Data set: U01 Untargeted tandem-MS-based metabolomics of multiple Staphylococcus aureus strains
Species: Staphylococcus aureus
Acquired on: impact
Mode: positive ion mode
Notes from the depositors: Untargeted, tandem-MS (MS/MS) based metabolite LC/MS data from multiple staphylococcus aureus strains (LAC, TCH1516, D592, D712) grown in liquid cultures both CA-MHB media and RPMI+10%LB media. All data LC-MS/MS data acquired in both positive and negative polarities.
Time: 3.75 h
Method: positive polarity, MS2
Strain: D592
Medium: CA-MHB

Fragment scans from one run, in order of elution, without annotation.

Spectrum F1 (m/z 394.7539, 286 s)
Top (>60%): m/z 237.135
High (25-60%): m/z 110.069 / 136.075 / 166.059 / 220.108 / 229.153 / 233.136 / 350.219
Mid (5-25%): m/z 120.077 / 155.080 / 209.139 / 217.134 / 238.132 / 245.127 / 251.147 / 261.128 / 279.147 / 376.195

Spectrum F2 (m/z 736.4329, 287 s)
Top (>60%): m/z 213.122
Mid (5-25%): m/z 116.068 / 197.129 / 200.138 / 212.100 / 214.125 / 217.131 / 228.131 / 229.154 / 245.127 / 360.189 / 638.351
Low (<5%): m/z 211.142 / 215.135 / 308.196 / 312.190 / 409.243 / 440.252

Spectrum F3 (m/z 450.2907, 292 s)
Top (>60%): m/z 110.069
High (25-60%): m/z 116.067 / 178.132 / 183.147 / 229.154 / 251.151 / 279.143 / 348.204 / 392.225 / 433.292
Mid (5-25%): m/z 136.072 / 211.140 / 213.155 / 223.155 / 233.137 / 261.133 / 320.214 / 324.230

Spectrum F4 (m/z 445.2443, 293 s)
Top (>60%): m/z 136.074 / 217.132 / 229.154
High (25-60%): m/z 155.080 / 235.143 / 245.129 / 286.176 / 383.228
Mid (5-25%): m/z 120.079 / 127.084 / 137.077 / 218.136 / 230.159 / 246.133 / 263.140 / 337.224 / 371.208 / 399.202

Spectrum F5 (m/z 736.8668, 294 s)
Top (>60%): m/z 213.122
High (25-60%): m/z 183.148 / 211.143 / 212.102 / 217.083 / 328.222
Mid (5-25%): m/z 136.075 / 214.126 / 215.138 / 229.154 / 230.112 / 245.128 / 288.117 / 326.207 / 496.313 / 534.219 / 539.317 / 638.344

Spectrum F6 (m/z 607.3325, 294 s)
Top (>60%): m/z 230.112
High (25-60%): m/z 183.148 / 200.138 / 215.138 / 217.132 / 229.153 / 245.127 / 337.225
Mid (5-25%): m/z 116.066 / 120.077 / 136.074 / 155.079 / 185.163 / 199.105 / 199.144 / 213.085 / 227.103 / 244.128

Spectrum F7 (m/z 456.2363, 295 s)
Top (>60%): m/z 136.075
High (25-60%): m/z 229.154 / 235.144
Mid (5-25%): m/z 120.079 / 137.077 / 155.079 / 217.132 / 218.137 / 245.129 / 263.141 / 286.178 / 292.127 / 383.230 / 399.201 / 405.210 / 439.192
Low (<5%): m/z 199.108 / 236.148

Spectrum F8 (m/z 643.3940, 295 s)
Top (>60%): m/z 244.129
High (25-60%): m/z 226.118 / 229.153 / 325.185
Mid (5-25%): m/z 147.076 / 169.132 / 183.149 / 185.164 / 197.126 / 213.159 / 217.133 / 227.103 / 245.129 / 266.115 / 326.189 / 351.204 / 438.269 / 634.393

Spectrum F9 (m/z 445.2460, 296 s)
Top (>60%): m/z 136.075 / 229.155
High (25-60%): m/z 155.081 / 217.133 / 235.144 / 245.129
Mid (5-25%): m/z 120.080 / 127.085 / 137.078 / 183.149 / 218.136 / 230.157 / 246.132 / 263.140 / 286.177 / 302.151 / 383.229 / 399.205

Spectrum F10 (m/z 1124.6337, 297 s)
Top (>60%): m/z 926.498 / 1124.632
High (25-60%): m/z 583.325 / 781.460 / 782.463 / 927.500
Mid (5-25%): m/z 342.183 / 344.183 / 455.266 / 472.240 / 584.328 / 653.402 / 783.466 / 928.503
Low (<5%): m/z 454.231 / 585.328 / 654.405 / 682.394

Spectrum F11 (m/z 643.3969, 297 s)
Top (>60%): m/z 229.154
High (25-60%): m/z 183.149 / 217.133 / 244.131 / 342.239
Mid (5-25%): m/z 147.077 / 155.082 / 211.144 / 226.119 / 230.156 / 245.130 / 251.149 / 274.155 / 325.194 / 364.235 / 387.242 / 583.326 / 643.389

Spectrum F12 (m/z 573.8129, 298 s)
Top (>60%): m/z 171.148 / 199.107 / 227.102 / 342.181 / 344.181 / 455.265 / 474.744
High (25-60%): m/z 199.143 / 217.133 / 229.117 / 245.127 / 426.218 / 427.270 / 472.292 / 475.245
Mid (5-25%): m/z 120.079 / 456.268 / 555.330

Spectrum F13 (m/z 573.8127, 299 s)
Top (>60%): m/z 171.148 / 199.107 / 227.103 / 344.183 / 455.265 / 474.745
High (25-60%): m/z 120.079 / 199.143 / 217.133 / 229.118 / 245.128 / 342.182 / 426.220 / 427.269 / 456.268 / 472.291 / 475.247
Mid (5-25%): m/z 358.214

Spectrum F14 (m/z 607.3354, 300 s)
Top (>60%): m/z 230.113
High (25-60%): m/z 337.222
Mid (5-25%): m/z 120.080 / 136.074 / 155.081 / 183.150 / 185.164 / 213.088 / 213.160 / 217.134 / 229.152 / 231.117 / 240.173 / 245.127 / 252.136 / 261.120 / 365.217 / 399.199

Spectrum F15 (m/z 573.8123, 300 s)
Top (>60%): m/z 171.148 / 344.182 / 455.265 / 474.744
High (25-60%): m/z 120.080 / 199.107 / 199.143 / 217.132 / 227.102 / 245.127 / 342.181 / 426.218 / 427.268 / 472.289 / 475.246
Mid (5-25%): m/z 229.118 / 456.269 / 555.327

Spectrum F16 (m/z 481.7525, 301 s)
Top (>60%): m/z 120.079 / 227.101
High (25-60%): m/z 217.133 / 245.128 / 326.172
Mid (5-25%): m/z 103.053 / 121.083 / 169.133 / 199.106 / 223.108 / 228.107 / 246.126 / 268.164 / 374.169 / 397.206 / 471.218
Low (<5%): m/z 169.098 / 218.135

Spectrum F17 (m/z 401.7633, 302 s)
Top (>60%): m/z 166.060 / 251.152
High (25-60%): m/z 110.070 / 223.154 / 229.154 / 234.126 / 249.096 / 364.237 / 376.199
Mid (5-25%): m/z 136.076 / 178.135 / 183.150 / 211.143 / 221.105 / 233.139 / 252.154 / 261.133 / 362.179

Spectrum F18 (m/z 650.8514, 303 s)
Top (>60%): m/z 230.114
High (25-60%): m/z 201.124 / 300.193 / 337.225 / 365.219
Mid (5-25%): m/z 136.074 / 155.082 / 173.127 / 183.149 / 213.089 / 217.135 / 229.156 / 231.117 / 244.131 / 245.125 / 252.136 / 594.324 / 609.333

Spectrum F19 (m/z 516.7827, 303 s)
Top (>60%): m/z 110.070 / 116.069 / 171.076 / 219.080 / 348.205
High (25-60%): m/z 120.079 / 217.134 / 223.154 / 251.150 / 279.144 / 392.231 / 461.290
Mid (5-25%): m/z 183.146 / 211.141 / 227.105 / 229.154 / 245.127 / 247.072

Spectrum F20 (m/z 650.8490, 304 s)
Top (>60%): m/z 230.112
High (25-60%): m/z 173.127 / 201.122 / 337.222
Mid (5-25%): m/z 136.074 / 155.081 / 183.146 / 213.085 / 217.133 / 229.155 / 231.114 / 244.127 / 245.127 / 252.133 / 300.191 / 365.219 / 594.322 / 609.337

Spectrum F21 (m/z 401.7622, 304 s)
Top (>60%): m/z 251.149
High (25-60%): m/z 110.068 / 166.060 / 229.155 / 234.125 / 249.099
Mid (5-25%): m/z 178.130 / 205.148 / 211.139 / 221.102 / 223.157 / 233.141 / 261.137 / 263.139 / 334.188 / 362.179 / 364.230 / 376.198

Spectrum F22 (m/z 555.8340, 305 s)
Top (>60%): m/z 200.141
High (25-60%): m/z 110.070 / 116.071 / 183.112 / 183.149 / 211.147 / 229.153 / 245.127 / 445.260
Mid (5-25%): m/z 120.078 / 155.119 / 212.103 / 217.132 / 230.110 / 308.200 / 348.195 / 417.256 / 530.340

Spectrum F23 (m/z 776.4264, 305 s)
Top (>60%): m/z 245.113
High (25-60%): m/z 583.322
Mid (5-25%): m/z 197.129 / 230.113 / 246.116 / 296.196 / 331.162 / 342.180 / 355.164 / 395.265 / 397.245 / 455.265 / 496.310 / 584.325 / 608.339 / 707.406 / 725.415 / 726.420

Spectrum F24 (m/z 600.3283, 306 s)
Top (>60%): m/z 136.075 / 183.148 / 212.103 / 217.134 / 329.181 / 337.221 / 365.218
High (25-60%): m/z 155.081 / 213.086 / 229.153 / 232.130 / 235.145 / 245.127 / 252.137 / 263.138 / 266.149 / 338.226 / 399.199

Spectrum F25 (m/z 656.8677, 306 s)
Top (>60%): m/z 230.113
High (25-60%): m/z 185.164 / 213.158 / 244.127 / 245.127 / 337.222 / 365.214
Mid (5-25%): m/z 133.059 / 155.078 / 183.144 / 211.143 / 213.085 / 217.136 / 227.100 / 229.154 / 231.114 / 252.132 / 594.319

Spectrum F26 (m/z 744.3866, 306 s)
Top (>60%): m/z 183.148 / 211.143 / 212.101 / 229.154 / 344.180
High (25-60%): m/z 185.094 / 199.106 / 215.140 / 217.081 / 217.133 / 226.150 / 227.101 / 230.110 / 233.096 / 244.128 / 245.128 / 342.239 / 546.265

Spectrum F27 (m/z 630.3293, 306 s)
Top (>60%): m/z 229.156
High (25-60%): m/z 183.147 / 215.139 / 217.134 / 230.115 / 245.130
Mid (5-25%): m/z 129.101 / 155.081 / 167.076 / 185.090 / 211.142 / 213.085 / 226.159 / 227.106 / 230.159 / 233.094 / 337.230 / 527.300

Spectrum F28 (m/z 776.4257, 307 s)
Top (>60%): m/z 245.113
High (25-60%): m/z 583.323
Mid (5-25%): m/z 197.127 / 230.113 / 246.116 / 296.196 / 331.161 / 342.182 / 355.160 / 395.264 / 397.243 / 455.265 / 584.326 / 608.344 / 626.349 / 707.407 / 725.419 / 726.422

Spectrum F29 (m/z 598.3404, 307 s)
Top (>60%): m/z 143.117 / 171.112 / 199.108 / 212.102 / 217.133 / 227.103 / 245.128 / 329.183 / 337.226 / 344.184 / 583.323
High (25-60%): m/z 136.074 / 155.081 / 229.117 / 342.186 / 365.219 / 455.266 / 584.327

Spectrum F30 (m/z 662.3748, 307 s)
Top (>60%): m/z 245.114
Mid (5-25%): m/z 197.131 / 199.107 / 217.134 / 246.117 / 296.201 / 297.188 / 298.178 / 342.183 / 397.247 / 455.271 / 496.314 / 497.315 / 583.327 / 584.330
Low (<5%): m/z 230.114 / 427.269 / 593.371

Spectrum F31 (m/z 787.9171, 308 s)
Top (>60%): m/z 245.114
High (25-60%): m/z 230.114 / 583.323
Mid (5-25%): m/z 119.079 / 169.131 / 197.128 / 213.088 / 215.139 / 229.149 / 246.114 / 296.196 / 331.163 / 395.265 / 455.265 / 584.318 / 626.345 / 725.420 / 726.422

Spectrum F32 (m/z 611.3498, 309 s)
Top (>60%): m/z 245.114
High (25-60%): m/z 197.128 / 296.197
Mid (5-25%): m/z 120.079 / 169.134 / 195.113 / 201.122 / 209.091 / 217.133 / 246.119 / 342.182 / 355.163 / 395.268 / 427.273 / 455.263 / 492.319 / 583.326 / 584.332

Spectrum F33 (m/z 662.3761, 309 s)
Top (>60%): m/z 245.115
Mid (5-25%): m/z 120.080 / 169.133 / 197.129 / 199.109 / 229.156 / 246.119 / 296.200 / 297.194 / 298.178 / 342.183 / 369.252 / 397.246 / 398.251 / 455.269 / 496.315 / 583.328 / 584.330

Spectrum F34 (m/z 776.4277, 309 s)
Top (>60%): m/z 245.115
High (25-60%): m/z 583.329
Mid (5-25%): m/z 197.128 / 215.139 / 230.116 / 246.119 / 296.199 / 331.163 / 342.183 / 355.164 / 395.266 / 428.217 / 455.266 / 527.289 / 584.333 / 626.352 / 707.410 / 725.428

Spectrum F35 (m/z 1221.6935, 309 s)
Top (>60%): m/z 827.433 / 1221.691
High (25-60%): m/z 828.432
Mid (5-25%): m/z 296.199 / 395.264 / 455.269 / 492.320 / 583.326 / 584.327 / 829.437 / 849.529 / 926.504 / 977.581 / 978.593
Low (<5%): m/z 197.130 / 342.185 / 850.523 / 1025.577

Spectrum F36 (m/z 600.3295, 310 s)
Top (>60%): m/z 183.148 / 217.134 / 245.116 / 263.139 / 329.183 / 337.230
High (25-60%): m/z 155.078 / 169.133 / 197.130 / 199.107 / 212.103 / 227.103 / 229.155 / 232.127 / 235.145 / 342.179 / 344.184 / 365.218

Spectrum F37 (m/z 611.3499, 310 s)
Top (>60%): m/z 245.115
High (25-60%): m/z 197.128 / 296.197 / 342.182 / 583.324
Mid (5-25%): m/z 120.080 / 169.133 / 201.124 / 212.101 / 217.134 / 227.101 / 246.117 / 395.266 / 427.270 / 455.267 / 472.292 / 492.320 / 584.329

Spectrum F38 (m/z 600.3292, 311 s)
Top (>60%): m/z 245.117
High (25-60%): m/z 136.075 / 155.081 / 183.148 / 197.126 / 211.143 / 212.105 / 217.135 / 229.156 / 235.140 / 263.142 / 329.189 / 337.225 / 365.217 / 441.245 / 512.292
Mid (5-25%): m/z 213.093 / 215.138

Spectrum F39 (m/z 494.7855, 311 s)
Top (>60%): m/z 136.076 / 155.081 / 183.150 / 217.131 / 229.156
High (25-60%): m/z 235.144 / 245.130 / 337.224 / 399.205 / 482.300
Mid (5-25%): m/z 137.077 / 211.145 / 218.134 / 240.169 / 252.137 / 263.138 / 371.208 / 437.208

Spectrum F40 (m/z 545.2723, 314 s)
Top (>60%): m/z 116.068 / 211.107 / 325.149
High (25-60%): m/z 110.069 / 127.086 / 133.060 / 136.076 / 155.080 / 183.148 / 233.129 / 279.143 / 342.178 / 343.165 / 436.181 / 453.210 / 454.197 / 461.288
Mid (5-25%): m/z 229.153

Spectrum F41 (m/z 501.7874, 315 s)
Top (>60%): m/z 229.154
High (25-60%): m/z 136.074 / 155.081 / 185.164 / 217.133 / 245.129 / 383.229
Mid (5-25%): m/z 120.079 / 127.086 / 183.148 / 213.159 / 230.158 / 233.127 / 261.125 / 286.176 / 302.150 / 384.232 / 399.204

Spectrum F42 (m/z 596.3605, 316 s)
Top (>60%): m/z 244.130
High (25-60%): m/z 554.339
Mid (5-25%): m/z 120.079 / 126.053 / 130.047 / 147.074 / 195.114 / 211.143 / 217.133 / 226.120 / 227.104 / 229.155 / 245.128 / 342.183 / 344.192 / 413.252 / 441.249 / 526.352

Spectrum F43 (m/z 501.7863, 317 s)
Top (>60%): m/z 229.154
High (25-60%): m/z 136.074 / 155.081 / 185.164 / 217.132 / 245.126
Mid (5-25%): m/z 110.068 / 120.079 / 183.149 / 211.141 / 213.158 / 230.157 / 233.129 / 261.121 / 286.175 / 383.226 / 384.229 / 399.201

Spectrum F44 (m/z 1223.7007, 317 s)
Top (>60%): m/z 880.527 / 926.497 / 1223.702
High (25-60%): m/z 583.321 / 881.529 / 927.498
Mid (5-25%): m/z 342.181 / 344.181 / 455.264 / 472.240 / 584.327 / 682.392 / 752.468 / 753.473 / 882.533 / 928.502 / 1025.563 / 1026.565

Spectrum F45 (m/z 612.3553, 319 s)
Top (>60%): m/z 171.148 / 199.143 / 344.180
High (25-60%): m/z 199.106 / 227.102 / 229.116 / 245.126 / 342.180 / 455.263 / 583.320
Mid (5-25%): m/z 120.079 / 195.111 / 217.132 / 358.209 / 427.270 / 456.265 / 472.290 / 584.322

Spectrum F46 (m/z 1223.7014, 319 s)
Top (>60%): m/z 880.521 / 926.492 / 1223.696
High (25-60%): m/z 583.323 / 881.527 / 927.496
Mid (5-25%): m/z 245.110 / 326.165 / 342.177 / 344.180 / 455.260 / 584.318 / 588.298 / 682.381 / 752.467 / 753.472 / 769.343 / 928.498

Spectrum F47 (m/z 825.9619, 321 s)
Top (>60%): m/z 344.181
High (25-60%): m/z 227.102 / 230.113 / 583.321 / 725.416
Mid (5-25%): m/z 197.128 / 199.106 / 229.118 / 296.196 / 331.160 / 345.184 / 395.263 / 455.265 / 584.327 / 626.345 / 707.407 / 708.399 / 726.416

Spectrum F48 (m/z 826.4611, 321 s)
Top (>60%): m/z 344.181
High (25-60%): m/z 227.103 / 230.114 / 296.196 / 583.323 / 725.419
Mid (5-25%): m/z 197.127 / 199.107 / 229.118 / 331.160 / 342.180 / 345.184 / 395.265 / 455.265 / 584.324 / 626.352 / 707.409 / 726.422

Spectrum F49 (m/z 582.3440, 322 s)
Top (>60%): m/z 244.129
High (25-60%): m/z 147.074
Mid (5-25%): m/z 120.079 / 127.085 / 155.081 / 183.148 / 211.143 / 217.132 / 227.102 / 245.130 / 310.211
Low (<5%): m/z 130.049 / 197.128 / 229.153 / 284.138 / 356.196 / 399.205 / 512.282

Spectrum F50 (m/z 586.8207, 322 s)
Top (>60%): m/z 120.079 / 245.122 / 583.323
High (25-60%): m/z 171.146 / 183.148 / 199.107 / 217.134 / 227.102 / 229.156 / 231.122 / 244.128 / 277.120 / 342.180 / 455.264 / 472.288 / 584.324
Mid (5-25%): m/z 211.145 / 247.142

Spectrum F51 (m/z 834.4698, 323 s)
Top (>60%): m/z 344.182
High (25-60%): m/z 227.102 / 230.114 / 296.196 / 331.161 / 583.325 / 725.419
Mid (5-25%): m/z 197.128 / 199.108 / 229.118 / 345.186 / 395.266 / 397.244 / 455.265 / 584.323 / 626.353 / 707.410 / 726.422

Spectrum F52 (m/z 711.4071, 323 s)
Top (>60%): m/z 344.182
High (25-60%): m/z 199.108 / 227.102 / 397.245 / 496.313 / 583.322
Mid (5-25%): m/z 197.126 / 228.106 / 229.118 / 247.128 / 296.197 / 298.176 / 342.182 / 345.185 / 455.265 / 472.289 / 497.316 / 584.329

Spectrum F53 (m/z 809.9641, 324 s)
Top (>60%): m/z 360.192
High (25-60%): m/z 263.139
Mid (5-25%): m/z 200.139 / 229.155 / 264.142 / 361.195 / 638.350
Low (<5%): m/z 195.111 / 197.128 / 308.199 / 362.195 / 383.231 / 459.260

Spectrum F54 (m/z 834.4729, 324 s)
Top (>60%): m/z 344.182
High (25-60%): m/z 227.102 / 230.112 / 244.129 / 296.196 / 583.325 / 725.419
Mid (5-25%): m/z 197.128 / 199.109 / 229.119 / 229.153 / 331.163 / 345.186 / 455.268 / 584.328 / 626.355 / 707.403 / 726.422

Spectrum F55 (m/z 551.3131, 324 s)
Top (>60%): m/z 229.154 / 438.164 / 533.238
High (25-60%): m/z 120.077 / 183.146 / 211.139 / 213.158 / 217.134 / 227.100 / 230.112 / 244.129 / 245.130 / 251.136 / 342.178 / 360.192 / 420.155 / 505.245 / 534.239

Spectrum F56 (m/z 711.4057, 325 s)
Top (>60%): m/z 344.182
High (25-60%): m/z 199.108 / 227.103 / 298.176 / 397.244 / 496.313 / 583.323
Mid (5-25%): m/z 197.129 / 229.118 / 247.129 / 296.197 / 342.182 / 345.184 / 398.249 / 455.265 / 472.292 / 497.316 / 584.327

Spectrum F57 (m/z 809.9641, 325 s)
Top (>60%): m/z 360.192
High (25-60%): m/z 263.138
Mid (5-25%): m/z 200.138 / 264.141 / 361.197 / 638.352
Low (<5%): m/z 195.113 / 197.128 / 228.133 / 308.198 / 362.195 / 459.258 / 537.304

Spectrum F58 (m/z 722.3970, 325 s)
Top (>60%): m/z 344.183
High (25-60%): m/z 199.108 / 227.103 / 298.177 / 397.245 / 496.317 / 583.326
Mid (5-25%): m/z 171.113 / 197.129 / 229.118 / 229.154 / 296.198 / 342.185 / 345.187 / 369.252 / 497.320 / 584.329 / 722.401

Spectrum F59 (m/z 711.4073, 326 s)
Top (>60%): m/z 344.182
High (25-60%): m/z 199.108 / 227.102 / 298.177 / 342.182 / 397.245 / 496.313 / 583.324
Mid (5-25%): m/z 197.127 / 228.105 / 229.117 / 229.155 / 230.115 / 247.130 / 296.197 / 345.183 / 455.266 / 584.331

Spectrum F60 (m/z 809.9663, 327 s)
Top (>60%): m/z 360.193
High (25-60%): m/z 263.138
Mid (5-25%): m/z 200.140 / 264.144 / 361.197 / 638.355
Low (<5%): m/z 195.113 / 197.129 / 228.134 / 229.153 / 308.198 / 362.200 / 537.312 / 620.334 / 639.355

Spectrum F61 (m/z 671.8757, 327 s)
Top (>60%): m/z 197.130 / 296.198 / 344.183
High (25-60%): m/z 169.134 / 199.108 / 227.103 / 229.120 / 247.131 / 342.183 / 395.269 / 455.270 / 583.319
Mid (5-25%): m/z 183.150 / 198.131 / 211.141 / 245.130 / 297.198 / 326.173

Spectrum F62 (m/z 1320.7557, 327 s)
Top (>60%): m/z 1320.763
High (25-60%): m/z 926.505 / 927.511
Mid (5-25%): m/z 296.197 / 395.265 / 455.265 / 492.318 / 583.327 / 736.455 / 737.444 / 849.518 / 928.506 / 977.582 / 978.578 / 1025.587
Low (<5%): m/z 197.127 / 344.187 / 584.337

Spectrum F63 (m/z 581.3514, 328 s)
Top (>60%): m/z 229.156
High (25-60%): m/z 110.068 / 136.074 / 183.146 / 235.144 / 348.208
Mid (5-25%): m/z 201.123 / 211.143 / 230.157 / 236.144 / 251.146 / 252.152 / 347.218 / 349.205 / 392.239 / 433.304 / 461.286 / 495.265

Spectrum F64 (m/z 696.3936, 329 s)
Top (>60%): m/z 215.140 / 229.154 / 285.197
High (25-60%): m/z 138.126 / 183.146 / 226.122 / 245.117 / 313.189 / 342.189 / 360.201 / 383.234 / 583.321 / 598.367
Mid (5-25%): m/z 120.079 / 195.112 / 230.116 / 340.166 / 628.688

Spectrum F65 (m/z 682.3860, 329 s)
Top (>60%): m/z 263.141 / 360.194
High (25-60%): m/z 226.118 / 229.154 / 296.202 / 340.167
Mid (5-25%): m/z 169.135 / 173.128 / 183.152 / 197.126 / 201.123 / 230.117 / 264.144 / 361.201 / 409.251 / 453.255 / 638.368 / 653.357

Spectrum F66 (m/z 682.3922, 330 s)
Top (>60%): m/z 263.139 / 360.194
High (25-60%): m/z 226.117 / 340.162 / 453.253
Mid (5-25%): m/z 169.128 / 173.132 / 197.128 / 229.157 / 230.113 / 245.124 / 342.190 / 344.189 / 361.197 / 395.272 / 609.355 / 638.354 / 653.366

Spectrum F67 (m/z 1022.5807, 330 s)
Top (>60%): m/z 360.193
Mid (5-25%): m/z 263.141 / 361.195 / 653.361 / 654.367
Low (<5%): m/z 264.147 / 340.161 / 362.199 / 453.251 / 459.261 / 636.336 / 638.363 / 933.538

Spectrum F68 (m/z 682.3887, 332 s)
Top (>60%): m/z 263.139 / 360.191
High (25-60%): m/z 340.161 / 361.192 / 453.249
Mid (5-25%): m/z 169.134 / 173.126 / 183.149 / 197.129 / 215.140 / 226.119 / 229.154 / 230.115 / 264.143 / 337.227 / 454.248 / 638.352 / 653.363

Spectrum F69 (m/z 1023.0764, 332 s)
Top (>60%): m/z 360.192
Mid (5-25%): m/z 263.140 / 361.194 / 453.250 / 459.258 / 653.365
Low (<5%): m/z 226.118 / 264.145 / 340.167 / 409.243 / 635.354 / 636.344 / 638.358 / 654.366 / 933.543

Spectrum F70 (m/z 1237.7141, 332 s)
Top (>60%): m/z 1237.717
High (25-60%): m/z 583.325 / 894.541 / 926.500 / 927.510
Mid (5-25%): m/z 213.162 / 229.152 / 245.111 / 342.181 / 344.176 / 360.192 / 455.262 / 584.321 / 766.469 / 767.493 / 894.473 / 895.546 / 928.505

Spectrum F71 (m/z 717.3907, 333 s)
Top (>60%): m/z 245.114
High (25-60%): m/z 310.139 / 381.214 / 409.209 / 508.275 / 583.325
Mid (5-25%): m/z 169.134 / 197.130 / 217.133 / 292.131 / 342.181 / 410.211 / 455.267 / 472.291 / 480.282 / 509.276 / 584.328 / 607.344

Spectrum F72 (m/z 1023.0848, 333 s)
Top (>60%): m/z 360.192
Mid (5-25%): m/z 263.138 / 361.193 / 453.244 / 653.361
Low (<5%): m/z 340.162 / 362.201 / 459.259 / 635.344 / 638.346 / 654.362

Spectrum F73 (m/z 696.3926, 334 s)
Top (>60%): m/z 245.114
High (25-60%): m/z 200.139 / 583.322
Mid (5-25%): m/z 120.079 / 183.148 / 195.111 / 217.132 / 227.101 / 228.135 / 229.152 / 246.119 / 308.195 / 342.181 / 409.246 / 455.266 / 472.294 / 584.322 / 638.350

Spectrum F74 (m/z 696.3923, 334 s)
Top (>60%): m/z 245.114
High (25-60%): m/z 200.139 / 583.322
Mid (5-25%): m/z 120.079 / 155.117 / 183.113 / 195.111 / 217.132 / 228.132 / 246.119 / 342.181 / 409.244 / 427.269 / 455.265 / 472.295 / 537.305 / 584.328 / 638.350
